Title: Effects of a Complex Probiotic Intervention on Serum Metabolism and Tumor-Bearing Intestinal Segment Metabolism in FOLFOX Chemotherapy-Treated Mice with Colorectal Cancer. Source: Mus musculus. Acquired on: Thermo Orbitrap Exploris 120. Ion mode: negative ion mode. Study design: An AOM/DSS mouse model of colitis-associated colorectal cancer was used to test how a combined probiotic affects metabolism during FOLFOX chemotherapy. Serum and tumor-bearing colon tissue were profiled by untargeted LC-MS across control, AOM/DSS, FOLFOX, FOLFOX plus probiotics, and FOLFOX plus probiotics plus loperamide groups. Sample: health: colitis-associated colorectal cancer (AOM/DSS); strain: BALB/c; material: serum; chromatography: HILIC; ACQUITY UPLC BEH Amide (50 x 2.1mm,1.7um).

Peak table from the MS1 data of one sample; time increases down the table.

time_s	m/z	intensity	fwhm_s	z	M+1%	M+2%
40	505.279	6.9e5	6	1	34	-
40	888.593	6.5e5	5	1	56	-
40	512.267	6.3e5	7	-	-	-
40	423.165	5.7e5	5	-	-	-
40	239.077	4.6e5	3	-	-	-
40	309.081	4.4e5	5	-	-	-
40	910.598	4.3e5	4	-	-	-
40	268.154	4.2e5	3	-	-	-
40	311.167	4.1e5	31	-	-	-
40	230.024	4.0e5	13	-	-	-
40	214.057	3.8e5	3	-	-	-
40	872.690	3.6e5	7	-	-	-
40	489.214	3.5e5	5	-	-	-
40	363.073	3.4e5	6	-	-	-
40	191.001	3.3e5	8	-	-	-
40	91.003	2.5e5	4	-	-	-
41	369.300	1.5e6	4	1	19	-
41	270.170	1.2e6	6	-	-	-
41	281.050	1.1e6	7	-	-	-
41	263.043	1.1e6	4	-	-	-
41	962.630	1.0e6	6	1	61	-
41	984.625	8.0e5	3	1	64	57
41	337.149	7.4e5	6	-	-	-
41	665.388	6.4e5	3	-	-	-
41	926.608	6.3e5	5	-	-	-
41	513.269	6.1e5	6	-	-	-
41	403.159	5.9e5	7	-	-	-
41	435.221	5.5e5	5	-	-	-
41	250.111	5.1e5	4	-	-	-
41	942.582	4.7e5	5	-	-	-
41	229.143	4.5e5	7	-	-	-
41	448.218	3.9e5	5	-	-	-
41	335.134	3.9e5	3	-	-	-
41	205.034	3.8e5	6	-	-	-
41	473.267	3.6e5	6	-	-	-
41	487.324	3.1e5	4	-	-	-
42	290.062	7.1e5	5	-	-	-
42	331.077	4.2e5	3	-	-	-
42	365.180	2.7e5	5	-	-	-
42	922.576	2.1e5	3	-	-	-
42	228.027	1.1e6	14	-	-	-
42	187.133	9.9e5	7	-	-	-
42	375.252	8.6e5	4	1	20	-
42	553.299	6.9e5	4	1	36	-
42	247.133	5.9e5	3	-	-	-
42	161.045	5.5e5	43	-	-	-
42	425.180	4.7e5	4	-	-	-
42	790.536	4.0e5	4	-	-	-
42	857.515	3.8e5	8	-	-	-
42	902.543	3.3e5	24	1	39	-
42	309.118	3.2e5	7	-	-	-
42	361.235	2.7e5	6	-	-	-
42	511.301	2.4e5	7	-	-	-
42	179.055	1.8e5	22	-	-	-
42	279.053	1.5e5	5	-	-	-
43	255.159	1.6e6	7	1	18	-
43	191.072	8.3e5	3	-	-	-
43	172.957	8.2e5	7	-	-	-
43	871.687	6.8e5	9	-	-	-
43	277.073	5.9e5	4	-	-	-
43	367.284	4.3e5	4	-	-	-
43	185.017	3.7e5	9	-	-	-
43	927.612	3.5e5	6	-	-	-
43	91.040	3.2e5	3	-	-	-
43	232.924	3.2e5	5	-	-	-
43	363.250	3.0e5	7	-	-	-
43	276.076	1.8e5	3	-	-	-
43	393.299	1.7e5	3	-	-	-
43	97.040	1.7e5	5	-	-	-
43	98.024	1.6e5	26	-	-	-
43	246.980	1.4e5	50	-	-	-
43	751.440	7.3e5	11	1	44	-
43	151.061	5.6e5	4	-	-	-
43	91.055	5.2e5	7	-	-	-
43	250.967	4.6e5	5	-	-	-
43	313.092	4.2e5	5	-	-	-
43	325.183	4.1e5	31	-	-	-
43	173.118	4.0e5	6	-	-	-
43	267.071	3.7e5	11	-	-	-
43	753.454	3.2e5	12	-	-	-
43	778.531	3.0e5	7	1	44	-
43	314.983	2.8e5	3	-	-	-
43	765.458	2.6e5	11	-	-	-
43	135.044	2.4e5	4	-	-	-
43	321.137	2.2e5	9	-	-	-
43	147.946	2.1e5	25	-	-	-
43	420.222	2.1e5	3	-	-	-
43	237.006	2.0e5	5	-	-	-
43	339.198	2.0e5	28	-	-	-
43	87.003	1.8e5	4	-	-	-
43	835.586	1.5e5	9	-	-	-
44	180.033	8.4e5	10	-	-	-
44	140.010	6.4e5	5	-	-	-
44	337.235	3.5e5	9	-	-	-
44	765.525	2.4e5	8	-	-	-
44	777.456	2.0e5	12	-	-	-
44	172.036	1.3e5	3	-	-	-
44	467.372	1.2e5	10	-	-	-
44	791.471	1.2e5	10	-	-	-
45	389.180	2.9e5	5	-	-	-
